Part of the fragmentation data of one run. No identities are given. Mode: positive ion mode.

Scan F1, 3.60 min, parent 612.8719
    89.0581 = 62
    89.0896 = 13
    117.0866 = 18
    133.0835 = 100
    134.0836 = 24
    169.1368 = 19
    171.0701 = 13
    177.1073 = 62
    221.1361 = 24
    252.1734 = 13
    294.6801 = 12
    308.1631 = 13
    311.1440 = 13
    317.2077 = 13
    383.7460 = 17
    392.7393 = 17
    441.2989 = 13
    520.3615 = 23
    560.3711 = 15
    595.7766 = 15
    609.8544 = 22
    611.3194 = 14

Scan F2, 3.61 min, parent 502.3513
    103.0733 = 14
    120.0689 = 13
    133.0841 = 14
    147.0872 = 12
    147.1035 = 12
    151.0937 = 12
    197.0863 = 12
    219.1529 = 23
    265.1400 = 13
    272.1825 = 11
    373.7221 = 14
    423.3080 = 10
    440.2040 = 13
    443.3226 = 12
    455.2737 = 12
    485.3293 = 100
    486.3378 = 29
    487.2221 = 10
    487.3281 = 16
    489.5882 = 11
    495.7990 = 13
    500.3392 = 23

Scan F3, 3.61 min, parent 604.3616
    89.0589 = 73
    104.0418 = 20
    120.0776 = 34
    133.0845 = 100
    139.0484 = 22
    168.1038 = 24
    171.1144 = 19
    177.1120 = 66
    193.0469 = 38
    199.1213 = 48
    203.0379 = 21
    203.1296 = 36
    213.1627 = 19
    218.1421 = 24
    234.1998 = 20
    244.1298 = 24
    250.9804 = 20
    270.1498 = 19
    311.1535 = 19
    398.2653 = 29
    601.8464 = 25
    602.3553 = 23

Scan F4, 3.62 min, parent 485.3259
    133.0833 = 100
    147.1109 = 45
    205.1473 = 22
    219.1544 = 32
    249.1761 = 29
    252.1337 = 25
    263.1819 = 25
    267.1782 = 31
    277.1925 = 30
    279.1175 = 23
    308.0910 = 26
    311.2036 = 22
    314.1782 = 24
    335.2336 = 32
    379.2655 = 26
    393.0753 = 22
    442.3123 = 22
    447.2052 = 23
    470.2335 = 31
    482.2446 = 27
    483.3711 = 22
    485.3306 = 22

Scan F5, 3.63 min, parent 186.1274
    77.0247 = 6
    99.0683 = 11
    101.9626 = 4
    127.0911 = 19
    145.0992 = 10
    146.1109 = 11
    163.1120 = 100
    168.0985 = 29
    181.1250 = 11
    186.1265 = 39

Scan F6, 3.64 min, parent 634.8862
    89.0590 = 25
    103.0349 = 30
    133.0834 = 100
    155.1044 = 15
    177.1161 = 44
    199.1216 = 15
    234.1716 = 22
    237.0763 = 15
    252.1689 = 17
    261.1183 = 17
    281.1119 = 16
    351.2090 = 15
    409.1373 = 14
    419.2229 = 16
    562.3249 = 16
    599.5972 = 16
    617.3331 = 17
    626.3786 = 15
    632.3534 = 24
    632.8491 = 25
    633.3148 = 16
    633.3401 = 21

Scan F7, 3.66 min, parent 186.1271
    79.0206 = 16
    85.0655 = 12
    127.0901 = 46
    144.0057 = 14
    145.1007 = 52
    145.9065 = 4
    162.0081 = 7
    163.1129 = 92
    164.1159 = 7
    168.1113 = 10
    181.0950 = 11
    181.1276 = 6
    186.1295 = 100

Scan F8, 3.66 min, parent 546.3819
    103.0763 = 23
    111.0427 = 10
    121.0390 = 13
    133.0810 = 18
    133.1005 = 9
    189.1111 = 11
    201.1535 = 12
    213.1215 = 13
    269.1228 = 10
    288.1424 = 10
    290.1754 = 18
    307.1579 = 10
    307.2230 = 10
    369.2456 = 16
    381.1376 = 10
    383.2122 = 11
    529.3461 = 51
    530.3666 = 20
    543.4850 = 12
    544.3306 = 10
    544.3659 = 16
    546.3861 = 100

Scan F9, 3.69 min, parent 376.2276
    89.0566 = 11
    152.1084 = 9
    171.0998 = 11
    171.1524 = 13
    185.1176 = 9
    188.1259 = 100
    188.1635 = 65
    191.0937 = 10
    206.1351 = 17
    259.1691 = 11
    259.2021 = 10
    269.1829 = 8
    281.1475 = 8
    283.1699 = 19
    291.2019 = 11
    299.8697 = 8
    339.2638 = 9
    358.2271 = 30
    359.2156 = 8
    374.2462 = 10
    374.2847 = 8
    376.2303 = 67

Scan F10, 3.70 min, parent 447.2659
    89.0582 = 44
    103.0435 = 19
    103.0767 = 19
    133.0823 = 100
    134.0888 = 21
    142.0206 = 21
    155.1019 = 55
    162.1025 = 21
    177.1149 = 38
    178.1257 = 22
    181.0660 = 23
    188.1061 = 25
    199.1180 = 23
    199.1373 = 19
    207.1193 = 19
    215.0569 = 20
    221.1354 = 44
    222.1310 = 19
    249.1437 = 19
    284.1786 = 17
    307.1843 = 19
    413.2135 = 18

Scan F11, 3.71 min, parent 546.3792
    101.0552 = 15
    103.0792 = 16
    129.0654 = 16
    132.0970 = 15
    133.0856 = 81
    147.1017 = 37
    162.1521 = 17
    202.1125 = 17
    213.0748 = 15
    247.1497 = 14
    264.1546 = 18
    273.1415 = 15
    323.1853 = 15
    368.2313 = 17
    436.2079 = 16
    519.7568 = 14
    529.1993 = 16
    529.3507 = 81
    530.3569 = 25
    541.0718 = 17
    544.3600 = 52
    546.3840 = 100

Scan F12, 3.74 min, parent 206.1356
    107.0697 = 17
    127.0477 = 12
    188.0697 = 16
    188.1258 = 16
    206.1377 = 100

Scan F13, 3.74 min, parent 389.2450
    107.0850 = 7
    193.0392 = 5
    193.0753 = 5
    199.0878 = 5
    203.0897 = 4
    216.1158 = 6
    224.1682 = 5
    225.1594 = 5
    237.0787 = 3
    240.1846 = 4
    252.1584 = 4
    273.1073 = 6
    279.1624 = 4
    313.2131 = 5
    325.1841 = 5
    351.1989 = 3
    353.1274 = 4
    368.9997 = 3
    374.0900 = 6
    387.1158 = 4
    387.2309 = 9
    389.2498 = 100

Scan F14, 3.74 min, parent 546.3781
    150.1086 = 68
    177.1102 = 99
    193.0468 = 55
    205.1461 = 45
    233.0688 = 41
    239.1258 = 59
    240.1541 = 44
    252.1627 = 47
    287.1696 = 40
    308.2099 = 38
    316.1478 = 44
    339.1690 = 73
    365.2462 = 40
    403.1293 = 43
    421.0594 = 47
    528.3243 = 44
    529.3574 = 100
    530.3530 = 45
    537.3359 = 42
    539.2371 = 37
    544.3523 = 41
    544.8152 = 49

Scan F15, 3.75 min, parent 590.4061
    131.0682 = 9
    133.0854 = 12
    133.1092 = 10
    148.1043 = 13
    177.1095 = 9
    191.1288 = 20
    235.1251 = 9
    235.1531 = 11
    239.1343 = 10
    264.1545 = 9
    275.1707 = 9
    325.1201 = 10
    383.1990 = 10
    495.3410 = 10
    573.3859 = 56
    574.3799 = 15
    578.5826 = 11
    588.3467 = 12
    588.3901 = 11
    588.4858 = 10
    588.8939 = 12
    590.4117 = 100

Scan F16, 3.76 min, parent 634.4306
    133.0929 = 12
    148.1046 = 11
    195.0770 = 11
    231.1565 = 11
    247.0926 = 12
    249.1377 = 11
    311.2030 = 9
    321.1818 = 15
    418.2386 = 10
    438.2486 = 10
    482.2593 = 11
    485.2963 = 9
    509.0551 = 12
    547.1623 = 10
    560.3798 = 11
    561.2892 = 10
    571.1467 = 12
    588.2954 = 10
    609.3166 = 10
    616.6699 = 10
    617.3975 = 26
    634.4379 = 100

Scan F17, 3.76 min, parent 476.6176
    79.0510 = 17
    89.0578 = 31
    103.0394 = 56
    124.0775 = 17
    133.0855 = 100
    133.1094 = 15
    134.0852 = 15
    145.0595 = 14
    161.1196 = 17
    177.1099 = 38
    192.1052 = 14
    193.1151 = 15
    195.1319 = 15
    198.1087 = 19
    199.1214 = 33
    221.1415 = 24
    259.1114 = 20
    302.1931 = 15
    359.1441 = 18
    386.9956 = 19
    399.2767 = 15
    474.2837 = 13

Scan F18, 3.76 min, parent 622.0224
    102.0566 = 9
    120.0774 = 7
    136.0706 = 12
    191.0677 = 6
    191.1232 = 6
    227.0615 = 9
    237.1535 = 8
    239.1461 = 6
    240.1360 = 6
    249.9247 = 6
    317.1306 = 8
    330.1487 = 8
    341.1487 = 6
    409.1136 = 7
    413.9884 = 10
    524.2048 = 6
    528.2559 = 7
    586.1491 = 7
    601.7856 = 7
    616.2211 = 9
    619.4882 = 9
    622.0231 = 100

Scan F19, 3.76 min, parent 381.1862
    91.0507 = 8
    101.0562 = 20
    117.0891 = 11
    173.0929 = 10
    176.1143 = 8
    191.1055 = 100
    192.1080 = 12
    193.1069 = 9
    233.1075 = 13
    257.1582 = 9
    271.1615 = 14
    301.1702 = 9
    305.1783 = 8
    317.1678 = 8
    318.1819 = 12
    320.1531 = 8
    335.1851 = 8
    336.1856 = 10
    345.1646 = 27
    347.1690 = 10
    379.1820 = 9
    381.1833 = 18

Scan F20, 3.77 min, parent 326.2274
    85.0254 = 29
    133.1067 = 33
    151.1108 = 49
    189.1666 = 31
    227.1422 = 24
    227.1799 = 38
    233.1678 = 80
    240.1591 = 100
    249.1654 = 28
    264.1632 = 26
    266.9810 = 38
    285.2737 = 34
    285.9083 = 34
    289.1068 = 37
    290.0944 = 38
    291.1824 = 38
    292.1628 = 38
    305.1180 = 40
    307.2214 = 32
    308.2224 = 62
    309.2021 = 57
    326.2302 = 59

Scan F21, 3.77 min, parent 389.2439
    137.1245 = 55
    157.0985 = 44
    172.0947 = 56
    173.0754 = 66
    191.1301 = 100
    193.0502 = 54
    195.1160 = 55
    213.1069 = 52
    232.0262 = 80
    233.1576 = 46
    254.2172 = 50
    272.1457 = 47
    273.1469 = 54
    274.2127 = 60
    276.0631 = 40
    353.0705 = 43
    354.2718 = 57
    355.1812 = 49
    369.1389 = 52
    372.1353 = 47
    387.1765 = 42
    387.2318 = 45

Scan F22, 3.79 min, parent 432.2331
    133.0839 = 57
    134.0888 = 28
    146.0416 = 42
    155.1029 = 45
    193.0499 = 84
    228.1159 = 100
    233.0651 = 31
    245.0831 = 26
    260.1058 = 29
    261.1076 = 32
    268.0034 = 24
    293.2047 = 27
    307.0873 = 24
    318.1685 = 25
    337.0197 = 30
    343.2097 = 28
    373.1911 = 31
    398.2331 = 27
    425.1998 = 28
    430.1635 = 26
    430.2139 = 37
    432.2339 = 48

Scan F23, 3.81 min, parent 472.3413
    87.0428 = 17
    89.0635 = 19
    99.0792 = 20
    115.0725 = 29
    125.1075 = 20
    161.1129 = 33
    170.0947 = 24
    178.1091 = 20
    247.0471 = 19
    248.0624 = 19
    253.1350 = 26
    277.2007 = 42
    281.1974 = 25
    293.2283 = 19
    355.1018 = 17
    361.1982 = 23
    400.2046 = 18
    409.7555 = 18
    411.3264 = 17
    455.3192 = 100
    456.3212 = 27
    457.3415 = 17

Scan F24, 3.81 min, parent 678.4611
    110.0670 = 13
    115.8610 = 13
    129.1020 = 13
    133.0852 = 25
    182.1234 = 14
    186.1238 = 14
    187.1313 = 12
    191.1281 = 24
    221.0669 = 11
    228.1360 = 14
    231.1352 = 13
    297.1588 = 14
    319.1151 = 13
    320.1654 = 12
    515.1209 = 11
    617.3243 = 15
    643.0953 = 12
    660.4147 = 17
    661.4233 = 16
    672.0671 = 12
    676.3641 = 13
    678.4683 = 100

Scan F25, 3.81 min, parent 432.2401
    87.0408 = 21
    89.0560 = 17
    133.0876 = 21
    147.0921 = 19
    149.0198 = 48
    189.1537 = 14
    193.0463 = 89
    194.0510 = 27
    228.1215 = 30
    237.0758 = 26
    242.0918 = 17
    251.1457 = 21
    257.1811 = 26
    286.1176 = 14
    293.1789 = 15
    293.2082 = 19
    319.1460 = 19
    337.1339 = 14
    381.1573 = 17
    386.0539 = 16
    413.2507 = 16
    432.2340 = 100

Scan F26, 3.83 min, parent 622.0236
    221.1326 = 9
    229.9297 = 8
    235.1867 = 7
    243.9445 = 7
    247.1122 = 7
    250.9175 = 8
    283.1744 = 7
    299.0859 = 6
    311.9512 = 7
    322.1102 = 8
    347.2166 = 7
    353.9585 = 11
    393.9692 = 7
    395.9625 = 6
    419.1614 = 7
    431.1606 = 8
    455.2567 = 6
    455.9902 = 10
    469.7479 = 7
    620.3330 = 8
    620.3796 = 7
    622.0301 = 100

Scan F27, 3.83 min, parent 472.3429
    87.0400 = 49
    103.0773 = 20
    119.0798 = 16
    159.1021 = 20
    161.1139 = 53
    205.1430 = 19
    251.1669 = 18
    321.1826 = 20
    357.1444 = 16
    370.2094 = 17
    379.2687 = 23
    413.0073 = 16
    417.2115 = 18
    428.2744 = 18
    439.2497 = 17
    442.1965 = 24
    451.2618 = 22
    451.7391 = 20
    454.2843 = 19
    455.3226 = 100
    470.3256 = 29
    472.3387 = 66

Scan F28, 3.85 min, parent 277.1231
    116.0452 = 8
    139.0055 = 7
    142.0731 = 9
    150.1108 = 17
    157.0457 = 58
    158.0537 = 20
    170.1549 = 100
    171.0494 = 5
    171.1673 = 21
    203.0896 = 24
    204.0870 = 9
    211.1489 = 6
    213.0492 = 8
    213.0743 = 9
    231.0799 = 8
    241.1782 = 9
    260.1818 = 5
    261.1852 = 7
    261.2440 = 6

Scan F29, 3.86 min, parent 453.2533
    107.0761 = 32
    149.0242 = 35
    193.0469 = 100
    195.1168 = 29
    205.1418 = 25
    221.1527 = 24
    228.0990 = 24
    231.1656 = 26
    238.1392 = 52
    239.0957 = 27
    239.1481 = 38
    263.1815 = 27
    283.1704 = 24
    285.1002 = 26
    324.1476 = 23
    332.9641 = 26
    333.7330 = 34
    339.0906 = 24
    350.1557 = 33
    369.2546 = 25
    447.7184 = 28
    451.2705 = 38

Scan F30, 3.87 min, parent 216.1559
    86.0954 = 4
    128.1057 = 15
    170.1157 = 100
    171.1191 = 12
    174.1463 = 7
    216.1576 = 54

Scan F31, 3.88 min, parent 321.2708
    161.0922 = 7
    165.0754 = 11
    170.1517 = 100
    171.1510 = 4
    204.9697 = 2
    217.0470 = 9
    217.1205 = 12
    218.1335 = 9
    225.0760 = 10
    258.2069 = 7
    261.1087 = 6
    275.1657 = 8
    276.0725 = 7
    276.2148 = 59
    277.2191 = 24
    285.1315 = 8
    300.1441 = 4
    301.1680 = 8
    303.1782 = 12
    319.1703 = 6

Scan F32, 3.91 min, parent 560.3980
    117.0884 = 11
    133.0832 = 16
    161.1201 = 15
    162.1619 = 9
    191.1047 = 9
    219.1565 = 10
    232.8131 = 10
    238.1431 = 11
    244.1583 = 14
    295.2135 = 11
    407.0352 = 16
    434.0584 = 11
    464.9591 = 9
    476.2390 = 9
    478.2811 = 11
    497.2986 = 9
    512.3380 = 11
    543.3696 = 71
    544.3790 = 16
    552.7435 = 10
    558.2722 = 17
    560.4003 = 100

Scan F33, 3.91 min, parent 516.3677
    101.0579 = 17
    131.1099 = 16
    134.0892 = 13
    145.0953 = 17
    149.0225 = 22
    157.1168 = 14
    167.0271 = 12
    168.0424 = 12
    188.1608 = 14
    206.0420 = 23
    211.0003 = 14
    232.1238 = 12
    240.1038 = 15
    263.1749 = 21
    307.1601 = 18
    327.1876 = 14
    483.2628 = 14
    499.3548 = 58
    500.2608 = 14
    510.7783 = 15
    513.3271 = 13
    516.3707 = 100

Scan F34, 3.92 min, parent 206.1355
    76.0717 = 2
    129.0651 = 6
    151.9117 = 6
    171.1386 = 6
    187.7911 = 4
    188.1280 = 16
    206.1378 = 100

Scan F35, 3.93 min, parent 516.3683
    89.0609 = 18
    115.0761 = 19
    133.0821 = 16
    188.0710 = 15
    193.0462 = 98
    193.0705 = 15
    202.1064 = 15
    205.1401 = 20
    209.0370 = 19
    237.0713 = 52
    261.1591 = 15
    312.1494 = 15
    353.2581 = 28
    383.1782 = 18
    430.2074 = 16
    431.9093 = 18
    457.2159 = 17
    463.2924 = 16
    499.3524 = 23
    514.3418 = 16
    514.3754 = 19
    516.3685 = 100

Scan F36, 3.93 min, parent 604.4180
    89.0567 = 22
    101.0536 = 30
    103.0723 = 21
    117.0895 = 26
    124.0787 = 23
    133.0844 = 48
    145.0734 = 18
    161.1136 = 27
    177.1091 = 22
    205.1414 = 24
    219.1544 = 25
    277.1231 = 22
    302.1996 = 25
    305.8632 = 19
    325.2151 = 18
    339.7086 = 22
    469.1284 = 19
    475.0417 = 18
    577.7763 = 19
    587.4017 = 100
    588.4089 = 42
    600.8305 = 22

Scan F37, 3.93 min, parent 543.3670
    87.0790 = 22
    99.0807 = 25
    103.0705 = 24
    145.0803 = 27
    147.0991 = 100
    155.1016 = 37
    177.1062 = 25
    193.0479 = 23
    219.1584 = 42
    228.1199 = 25
    249.1629 = 32
    324.9895 = 29
    326.8108 = 25
    351.2379 = 29
    354.1391 = 22
    409.2772 = 40
    450.2352 = 37
    513.7546 = 32
    529.3130 = 34
    536.2938 = 27
    540.3162 = 22
    543.3594 = 29

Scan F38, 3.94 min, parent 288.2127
    81.0661 = 5
    95.0235 = 7
    113.9599 = 6
    137.0098 = 4
    143.1088 = 10
    159.0852 = 4
    183.1735 = 4
    195.1058 = 5
    202.0121 = 4
    221.1003 = 6
    223.1171 = 5
    225.1520 = 5
    233.1526 = 4
    234.1514 = 6
    252.1924 = 18
    257.0636 = 7
    265.0751 = 4
    270.2049 = 100
    271.1740 = 6
    271.2106 = 25
    277.1320 = 4
    288.2145 = 35

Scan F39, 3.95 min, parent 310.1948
    93.0667 = 4
    151.0712 = 4
    168.8707 = 12
    206.1143 = 10
    218.1572 = 8
    225.1850 = 10
    229.1455 = 11
    235.1717 = 10
    245.2092 = 16
    248.0750 = 10
    265.1695 = 15
    269.0805 = 11
    275.1711 = 8
    275.1999 = 11
    289.1469 = 10
    293.2100 = 48
    310.1981 = 100

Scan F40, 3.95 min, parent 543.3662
    87.0392 = 9
    89.0597 = 28
    117.0392 = 10
    133.0831 = 13
    143.1005 = 13
    147.0994 = 12
    161.1141 = 14
    187.0798 = 9
    191.1242 = 12
    193.0481 = 100
    237.0732 = 34
    238.0786 = 10
    265.1626 = 20
    328.1473 = 12
    339.7146 = 11
    443.1785 = 12
    507.4561 = 10
    528.3448 = 11
    532.8094 = 9
    533.2872 = 9
    536.2858 = 9
    541.3063 = 20

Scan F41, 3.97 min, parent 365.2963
    127.0064 = 5
    127.0722 = 6
    133.0545 = 4
    159.1313 = 5
    170.1515 = 83
    171.1578 = 17
    175.1450 = 5
    179.0710 = 4
    229.1232 = 5
    234.0323 = 5
    234.8728 = 4
    245.1478 = 5
    293.2191 = 4
    305.1390 = 8
    320.2415 = 100
    321.2431 = 22
    329.1710 = 7
    331.1803 = 8
    331.2036 = 4
    346.1823 = 4
    349.2068 = 18
    363.1870 = 8

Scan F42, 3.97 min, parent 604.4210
    101.0945 = 7
    103.0759 = 6
    105.0873 = 6
    133.0868 = 7
    147.0999 = 9
    148.1064 = 8
    177.1125 = 6
    191.0777 = 8
    198.1168 = 6
    219.1601 = 6
    229.0123 = 7
    271.1150 = 7
    293.1725 = 8
    383.2611 = 6
    529.3109 = 7
    555.3134 = 11
    577.8287 = 7
    586.1878 = 6
    587.4042 = 30
    588.3996 = 11
    599.9743 = 8
    604.4216 = 100

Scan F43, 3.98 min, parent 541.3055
    89.0588 = 34
    117.0864 = 41
    133.0838 = 62
    134.0879 = 43
    145.0795 = 36
    169.1042 = 33
    174.0882 = 31
    177.1142 = 31
    193.0431 = 100
    212.1909 = 31
    237.0728 = 100
    252.1718 = 32
    276.1247 = 37
    283.0758 = 46
    328.1485 = 31
    393.2045 = 36
    407.0847 = 40
    411.2790 = 31
    509.3406 = 31
    509.9980 = 33
    539.1751 = 62
    539.2889 = 50

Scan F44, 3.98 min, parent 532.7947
    87.0396 = 28
    101.0556 = 32
    110.0387 = 31
    139.0764 = 45
    193.0465 = 100
    194.0474 = 30
    223.1556 = 26
    237.0736 = 56
    244.1638 = 25
    305.1558 = 25
    323.2168 = 27
    362.0986 = 27
    373.2099 = 30
    424.1611 = 41
    433.8726 = 27
    442.7866 = 45
    501.0577 = 30
    511.1093 = 29
    513.3248 = 27
    514.3344 = 30
    529.2913 = 31
    530.3475 = 46

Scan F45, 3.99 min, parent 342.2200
    130.0852 = 7
    147.1143 = 9
    163.0777 = 6
    179.1145 = 5
    189.1105 = 6
    260.1677 = 6
    261.1860 = 5
    268.1874 = 8
    273.2257 = 5
    276.9929 = 3
    287.1762 = 5
    287.1973 = 6
    295.1896 = 6
    305.1782 = 7
    305.2042 = 9
    314.0704 = 6
    324.2261 = 5
    342.2223 = 100

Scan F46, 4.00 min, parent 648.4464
    103.0737 = 6
    133.0858 = 23
    147.1008 = 13
    187.1175 = 6
    226.1280 = 8
    231.0602 = 6
    308.1704 = 6
    309.2179 = 8
    321.2271 = 10
    337.2148 = 7
    371.6721 = 6
    386.2262 = 8
    410.1991 = 7
    442.2568 = 6
    463.1370 = 8
    479.8199 = 7
    569.5060 = 8
    631.4267 = 26
    632.4427 = 17
    646.4204 = 8
    646.8315 = 7
    648.4519 = 100

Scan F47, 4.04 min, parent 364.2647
    170.1516 = 100
    170.1784 = 6
    171.1573 = 9
    177.1089 = 2
    364.2684 = 47

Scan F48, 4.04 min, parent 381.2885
    89.0582 = 7
    133.0842 = 6
    145.1214 = 6
    170.1523 = 100
    172.1549 = 6
    221.0953 = 9
    221.1184 = 8
    238.1601 = 6
    247.1635 = 7
    265.1602 = 10
    285.2164 = 8
    289.1672 = 6
    303.1990 = 8
    309.1478 = 6
    331.0676 = 6
    345.1803 = 8
    347.1514 = 6
    364.2703 = 65
    365.2678 = 13
    366.2646 = 8
    367.1273 = 7
    369.1544 = 7

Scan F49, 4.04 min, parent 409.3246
    109.8885 = 23
    125.0564 = 15
    170.1501 = 73
    170.1778 = 27
    171.1571 = 83
    194.1223 = 25
    196.0881 = 19
    202.0317 = 17
    219.1504 = 13
    239.1674 = 23
    273.1386 = 17
    293.2205 = 14
    335.0464 = 28
    346.1773 = 20
    346.2517 = 24
    351.1548 = 10
    363.2412 = 21
    364.2729 = 100
    365.2716 = 23
    379.2056 = 16
    407.2065 = 15
    407.2444 = 13

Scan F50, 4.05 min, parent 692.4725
    103.0708 = 11
    117.0539 = 9
    147.0977 = 15
    173.1294 = 20
    177.1075 = 15
    201.1280 = 11
    210.1519 = 10
    347.1874 = 12
    362.2081 = 11
    447.1701 = 17
    616.3420 = 13
    646.9164 = 11
    669.7054 = 12
    674.3868 = 13
    674.9511 = 11
    675.4520 = 17
    683.9375 = 18
    689.3209 = 12
    689.7639 = 13
    689.8936 = 18
    690.4556 = 13
    692.4819 = 100

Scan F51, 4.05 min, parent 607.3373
    89.0552 = 21
    103.0725 = 21
    175.0918 = 43
    177.1094 = 31
    181.0678 = 20
    193.0493 = 100
    237.0697 = 20
    283.1190 = 22
    295.1735 = 25
    315.1227 = 20
    322.1858 = 22
    389.8138 = 28
    394.6741 = 27
    401.2327 = 23
    409.0102 = 20
    413.7334 = 27
    583.3380 = 29
    599.5470 = 22
    601.3051 = 21
    604.4192 = 38
    605.4208 = 30
    607.3436 = 53

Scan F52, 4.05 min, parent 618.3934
    133.0271 = 26
    133.0883 = 82
    143.1042 = 29
    193.0477 = 99
    237.0748 = 100
    265.0827 = 24
    271.9692 = 17
    273.1017 = 26
    290.9371 = 19
    292.1602 = 16
    317.1382 = 19
    348.1914 = 21
    352.1182 = 19
    373.1948 = 32
    375.1972 = 17
    405.0947 = 17
    501.2622 = 19
    567.3281 = 17
    599.3380 = 20
    600.2998 = 19
    601.3862 = 19
    601.4129 = 21

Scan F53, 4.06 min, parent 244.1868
    109.0969 = 2
    110.0943 = 2
    142.1180 = 3
    163.1479 = 8
    180.1722 = 4
    181.1578 = 9
    198.1788 = 3
    208.1695 = 5
    226.1784 = 100
    227.1824 = 17
    244.1867 = 11

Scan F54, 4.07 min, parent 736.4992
    89.0580 = 8
    133.0804 = 14
    175.0940 = 8
    222.0450 = 11
    315.1718 = 10
    344.1823 = 9
    412.2587 = 8
    414.2073 = 8
    451.1793 = 8
    485.2664 = 10
    487.0782 = 9
    491.2602 = 9
    510.2719 = 12
    515.2593 = 9
    638.3154 = 12
    672.8503 = 12
    726.6175 = 8
    733.1028 = 9
    733.7777 = 11
    734.1546 = 11
    734.2556 = 9
    736.5050 = 100

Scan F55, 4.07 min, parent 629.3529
    103.0780 = 17
    133.0854 = 35
    147.1009 = 16
    149.0246 = 20
    161.1153 = 22
    177.1114 = 23
    193.0493 = 100
    223.1627 = 25
    237.0793 = 25
    263.1419 = 28
    279.1541 = 18
    340.0078 = 19
    344.0752 = 19
    364.1883 = 22
    376.2200 = 17
    379.2037 = 16
    399.1005 = 15
    405.1580 = 15
    414.2758 = 16
    499.1329 = 23
    540.8223 = 15
    586.2482 = 19

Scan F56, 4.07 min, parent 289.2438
    123.0403 = 100
    129.0943 = 29
    132.0780 = 41
    171.0771 = 45
    179.0676 = 8
    180.0912 = 38
    183.1367 = 44
    191.1433 = 40
    225.1793 = 30
    226.1722 = 87
    227.1517 = 38
    229.1609 = 43
    230.9786 = 39
    245.1555 = 97
    246.1947 = 35
    253.1163 = 8
    256.1681 = 72
    264.9619 = 29
    269.1709 = 44
    284.1796 = 20

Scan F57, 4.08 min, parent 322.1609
    141.0850 = 3
    151.0370 = 10
    152.0382 = 3
    153.0472 = 1
    154.1173 = 2
    159.1177 = 2
    161.1336 = 1
    163.0569 = 1
    168.0615 = 6
    168.9928 = 1
    169.0465 = 10
    173.1329 = 2
    192.1347 = 4
    220.1317 = 38
    221.1343 = 5
    231.1756 = 2
    238.1363 = 2
    240.1996 = 2
    283.0580 = 1
    304.1505 = 3
    305.1536 = 2
    322.1638 = 100

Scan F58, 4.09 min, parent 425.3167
    89.0574 = 6
    117.0858 = 6
    170.1518 = 65
    171.1539 = 8
    175.1258 = 11
    189.1066 = 5
    192.1260 = 5
    210.1174 = 5
    251.1889 = 5
    282.1870 = 5
    306.1336 = 5
    363.1682 = 4
    365.1126 = 4
    369.0145 = 5
    389.1228 = 5
    408.2528 = 6
    408.2934 = 100
    408.4246 = 5
    409.2955 = 25
    410.3029 = 9
    415.7537 = 6
    423.2485 = 7

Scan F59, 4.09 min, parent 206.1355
    76.0743 = 13
    168.0740 = 9
    188.1239 = 11
    206.1389 = 100

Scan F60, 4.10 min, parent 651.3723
    81.0341 = 36
    131.0726 = 33
    131.0951 = 25
    133.1000 = 30
    193.0490 = 100
    221.1913 = 35
    229.1238 = 40
    244.1258 = 31
    277.1429 = 29
    278.1968 = 33
    303.1655 = 31
    307.1158 = 27
    309.1901 = 29
    373.1732 = 43
    382.1799 = 28
    384.1868 = 32
    440.2055 = 31
    452.2093 = 27
    625.6451 = 49
    642.8593 = 62
    647.7393 = 41
    651.3784 = 96

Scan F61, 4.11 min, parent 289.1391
    95.0838 = 18
    145.1011 = 21
    161.0549 = 100
    187.0732 = 37
    226.1250 = 5
    243.1285 = 10
    253.2186 = 15
    266.1042 = 11
    270.1986 = 12
    271.1797 = 17
    273.1702 = 13

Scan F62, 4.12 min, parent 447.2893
    89.0579 = 11
    139.0754 = 12
    179.0431 = 14
    181.1229 = 9
    187.1169 = 10
    191.1181 = 12
    193.0483 = 14
    194.9269 = 12
    227.1372 = 11
    237.0652 = 9
    300.0941 = 10
    319.1559 = 9
    347.1634 = 10
    348.1989 = 11
    381.2752 = 10
    389.0598 = 11
    407.2260 = 9
    409.3094 = 13
    428.2929 = 12
    445.2458 = 12
    445.2698 = 16
    447.2893 = 100

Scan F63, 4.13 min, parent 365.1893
    103.0352 = 22
    153.0889 = 28
    163.0451 = 27
    167.1103 = 24
    192.1150 = 25
    225.1444 = 19
    239.1311 = 26
    256.1904 = 28
    260.1730 = 44
    262.8506 = 25
    267.1215 = 24
    282.0398 = 27
    283.1703 = 39
    287.2008 = 21
    292.1511 = 25
    311.1711 = 19
    321.2033 = 21
    329.1969 = 22
    334.2232 = 22
    347.1811 = 43
    348.2204 = 100
    351.1827 = 23

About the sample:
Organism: Homo sapiens
Mass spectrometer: maXis
Study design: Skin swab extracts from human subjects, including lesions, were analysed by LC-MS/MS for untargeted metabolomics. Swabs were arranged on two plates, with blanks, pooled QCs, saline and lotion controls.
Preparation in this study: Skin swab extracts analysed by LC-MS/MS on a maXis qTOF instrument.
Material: skin swab extract
Title: skin swabs
Accession: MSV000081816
